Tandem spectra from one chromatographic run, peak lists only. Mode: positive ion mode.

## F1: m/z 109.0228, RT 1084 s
```text
67.055(122)
67.936(711)
77.002(52)
86.007(999)
95.012(378)
103.956(55)
```

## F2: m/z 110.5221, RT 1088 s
```text
78.995(45)
87.005(999)
88.005(253)
90.948(49)
96.010(359)
97.010(485)
106.015(71)
```

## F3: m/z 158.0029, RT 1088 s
```text
97.008(330)
106.992(171)
125.003(999)
```

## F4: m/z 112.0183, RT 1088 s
```text
70.943(999)
88.953(910)
89.003(351)
97.010(61)
98.008(734)
106.963(628)
107.013(125)
```

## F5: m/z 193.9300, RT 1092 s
```text
58.066(51)
131.974(91)
135.044(210)
149.060(75)
167.968(55)
170.914(142)
188.925(999)
193.930(312)
```

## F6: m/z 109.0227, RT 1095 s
```text
67.055(81)
67.936(735)
77.002(43)
86.007(999)
95.012(425)
103.956(55)
```

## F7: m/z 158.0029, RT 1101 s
```text
97.008(327)
106.992(199)
125.003(999)
147.990(42)
```

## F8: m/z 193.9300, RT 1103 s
```text
58.066(64)
113.964(95)
131.975(57)
135.045(205)
149.060(117)
170.914(128)
170.973(48)
188.925(999)
190.009(47)
193.930(354)
```

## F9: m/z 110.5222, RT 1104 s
```text
72.938(41)
87.005(999)
88.005(220)
90.948(47)
96.010(322)
97.010(460)
106.015(73)
```

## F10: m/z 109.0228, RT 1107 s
```text
67.055(87)
67.936(775)
85.946(42)
86.007(999)
95.012(348)
103.957(65)
```

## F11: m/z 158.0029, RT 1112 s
```text
97.008(438)
106.992(163)
125.003(999)
129.979(51)
```

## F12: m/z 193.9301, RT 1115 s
```text
58.066(98)
135.044(220)
148.121(46)
149.060(99)
153.032(40)
167.968(47)
170.914(140)
170.974(86)
188.924(999)
193.930(271)
```

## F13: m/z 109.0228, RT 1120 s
```text
51.941(40)
67.055(76)
67.936(707)
77.002(45)
81.070(44)
86.007(999)
95.012(428)
103.957(54)
```

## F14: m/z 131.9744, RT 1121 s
```text
72.938(146)
88.005(201)
90.904(999)
90.948(165)
97.010(352)
108.914(161)
113.964(124)
122.019(162)
126.924(179)
131.975(157)
```

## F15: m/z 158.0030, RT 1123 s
```text
97.008(289)
106.993(115)
125.003(999)
```

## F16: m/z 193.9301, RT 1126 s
```text
58.066(103)
75.896(52)
113.964(80)
131.974(89)
135.044(300)
149.060(142)
170.914(115)
188.924(999)
193.930(429)
```

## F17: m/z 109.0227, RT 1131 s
```text
67.055(86)
67.936(612)
86.007(999)
95.012(319)
103.956(46)
```

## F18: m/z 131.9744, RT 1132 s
```text
72.938(137)
88.005(163)
90.904(999)
90.948(157)
97.010(447)
98.008(136)
108.914(175)
113.964(131)
122.019(156)
126.924(162)
```

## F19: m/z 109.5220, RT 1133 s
```text
86.007(42)
87.005(999)
96.010(330)
```

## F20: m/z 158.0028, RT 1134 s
```text
97.008(373)
106.992(169)
125.003(999)
```

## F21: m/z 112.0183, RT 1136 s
```text
70.943(999)
88.953(912)
89.003(315)
98.008(672)
106.963(571)
107.013(101)
```

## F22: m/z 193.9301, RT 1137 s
```text
58.066(77)
76.975(53)
113.963(94)
131.974(97)
135.044(324)
145.871(58)
149.060(104)
170.914(189)
188.925(999)
193.930(342)
```

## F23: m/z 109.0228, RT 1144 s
```text
67.055(107)
67.936(784)
77.002(47)
81.071(66)
86.007(999)
95.012(500)
103.956(53)
```

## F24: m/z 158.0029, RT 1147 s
```text
97.008(380)
106.993(183)
125.003(999)
129.979(49)
```

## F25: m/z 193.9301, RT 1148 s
```text
113.964(94)
131.974(111)
135.044(284)
142.979(50)
149.060(91)
170.915(199)
170.975(57)
173.157(52)
188.924(999)
193.930(461)
```

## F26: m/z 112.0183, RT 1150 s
```text
70.943(999)
88.953(953)
89.003(271)
98.008(617)
106.963(583)
107.013(127)
```

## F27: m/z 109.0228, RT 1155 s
```text
67.055(73)
67.936(614)
77.002(41)
86.007(999)
95.012(333)
103.957(72)
```

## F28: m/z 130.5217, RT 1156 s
```text
71.930(272)
72.938(71)
87.005(999)
89.940(92)
90.948(75)
96.010(352)
97.008(285)
107.951(293)
113.964(390)
125.961(776)
```

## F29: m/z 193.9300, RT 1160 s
```text
58.066(59)
113.964(95)
131.974(109)
135.044(232)
149.060(92)
170.914(99)
188.924(999)
193.930(372)
```

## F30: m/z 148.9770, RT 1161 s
```text
105.034(326)
121.029(999)
121.966(282)
148.977(323)
```

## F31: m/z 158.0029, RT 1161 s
```text
97.008(339)
106.992(179)
125.003(999)
129.979(62)
```

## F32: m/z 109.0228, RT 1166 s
```text
67.055(60)
67.936(528)
86.007(999)
95.012(426)
```

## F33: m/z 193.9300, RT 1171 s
```text
58.066(87)
113.964(94)
131.975(59)
135.044(214)
149.060(103)
167.969(52)
170.915(122)
170.973(50)
188.924(999)
193.930(369)
```

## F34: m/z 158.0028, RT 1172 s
```text
97.008(379)
106.992(172)
125.003(999)
129.979(61)
147.989(42)
```

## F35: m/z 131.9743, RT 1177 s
```text
72.938(128)
88.005(261)
90.904(999)
90.948(187)
97.010(692)
98.008(219)
108.914(171)
115.964(150)
122.019(146)
126.925(176)
```

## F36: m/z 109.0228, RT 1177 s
```text
67.055(58)
67.936(559)
77.002(52)
86.007(999)
95.012(416)
103.957(42)
```

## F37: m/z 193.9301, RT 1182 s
```text
58.066(55)
131.974(77)
135.044(238)
149.060(82)
170.914(211)
188.925(999)
193.930(280)
```

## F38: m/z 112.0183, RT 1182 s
```text
70.943(981)
88.953(999)
89.003(341)
98.008(573)
106.963(659)
107.013(116)
```

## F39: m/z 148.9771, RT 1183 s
```text
55.079(351)
93.879(338)
121.029(999)
148.978(513)
```

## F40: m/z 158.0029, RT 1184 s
```text
97.008(384)
106.992(141)
125.003(999)
147.990(42)
```

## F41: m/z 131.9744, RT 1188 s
```text
72.938(141)
88.005(164)
90.904(999)
90.948(109)
97.010(365)
98.008(142)
108.914(146)
122.019(140)
126.924(190)
131.975(108)
```

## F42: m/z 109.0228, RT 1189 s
```text
67.055(87)
67.936(575)
86.007(999)
95.012(397)
103.957(48)
```

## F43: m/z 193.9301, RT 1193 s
```text
92.980(42)
113.964(61)
131.975(67)
135.044(257)
149.060(107)
153.847(42)
167.969(77)
170.914(142)
188.925(999)
193.930(327)
```

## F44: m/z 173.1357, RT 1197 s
```text
55.935(374)
90.904(364)
93.037(251)
105.935(243)
123.946(527)
128.951(736)
131.930(145)
146.961(999)
149.940(913)
167.951(153)
```

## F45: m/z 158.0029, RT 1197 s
```text
97.008(397)
106.992(197)
125.003(999)
129.979(47)
147.989(58)
```

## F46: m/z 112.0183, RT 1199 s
```text
70.943(999)
88.953(998)
89.003(314)
98.008(578)
106.963(599)
107.013(118)
```

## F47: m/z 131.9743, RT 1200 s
```text
72.938(157)
88.005(224)
90.904(999)
90.948(124)
97.010(378)
98.008(151)
108.914(144)
113.964(114)
126.925(192)
131.975(126)
```

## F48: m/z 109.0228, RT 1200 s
```text
67.055(62)
67.936(531)
77.002(53)
86.007(999)
95.012(377)
103.956(41)
```

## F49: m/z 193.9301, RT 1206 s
```text
58.066(66)
113.964(74)
131.974(70)
135.044(246)
149.060(121)
152.904(58)
170.914(99)
170.973(70)
188.924(999)
193.930(451)
```

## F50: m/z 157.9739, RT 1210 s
```text
97.008(370)
106.992(184)
125.003(999)
129.980(42)
147.990(47)
```

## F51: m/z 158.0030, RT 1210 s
```text
97.008(356)
106.992(171)
125.003(999)
129.980(45)
147.990(51)
```

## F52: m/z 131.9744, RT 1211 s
```text
72.938(139)
88.005(316)
90.904(999)
97.010(599)
98.008(196)
108.914(134)
113.964(124)
122.019(149)
126.925(203)
131.975(110)
```

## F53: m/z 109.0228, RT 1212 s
```text
67.055(63)
67.936(484)
86.007(999)
95.012(398)
103.957(41)
```

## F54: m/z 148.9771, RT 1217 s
```text
57.028(194)
65.040(201)
73.047(204)
105.034(330)
118.050(222)
121.029(999)
148.977(374)
```

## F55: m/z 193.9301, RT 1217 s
```text
72.938(55)
113.964(94)
119.120(55)
131.974(90)
135.044(271)
149.060(114)
170.914(149)
170.973(76)
188.924(999)
193.930(360)
```

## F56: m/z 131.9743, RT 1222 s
```text
72.938(146)
88.005(246)
90.904(999)
90.948(124)
97.010(534)
98.008(206)
106.015(140)
108.914(153)
122.019(165)
126.925(211)
```

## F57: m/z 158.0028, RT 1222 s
```text
97.008(320)
106.992(182)
125.003(999)
129.979(84)
147.989(71)
```

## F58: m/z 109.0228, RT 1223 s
```text
67.055(97)
67.936(608)
86.007(999)
95.012(430)
103.956(57)
```

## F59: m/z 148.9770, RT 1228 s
```text
65.040(465)
121.029(999)
```

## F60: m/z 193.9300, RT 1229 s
```text
58.066(65)
131.974(115)
135.044(252)
142.979(55)
146.862(47)
149.060(122)
170.914(223)
170.973(76)
188.924(999)
193.930(353)
```

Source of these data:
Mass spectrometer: Q Exactive
Method: iterative inclusion list acquisition
Run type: blank
Title: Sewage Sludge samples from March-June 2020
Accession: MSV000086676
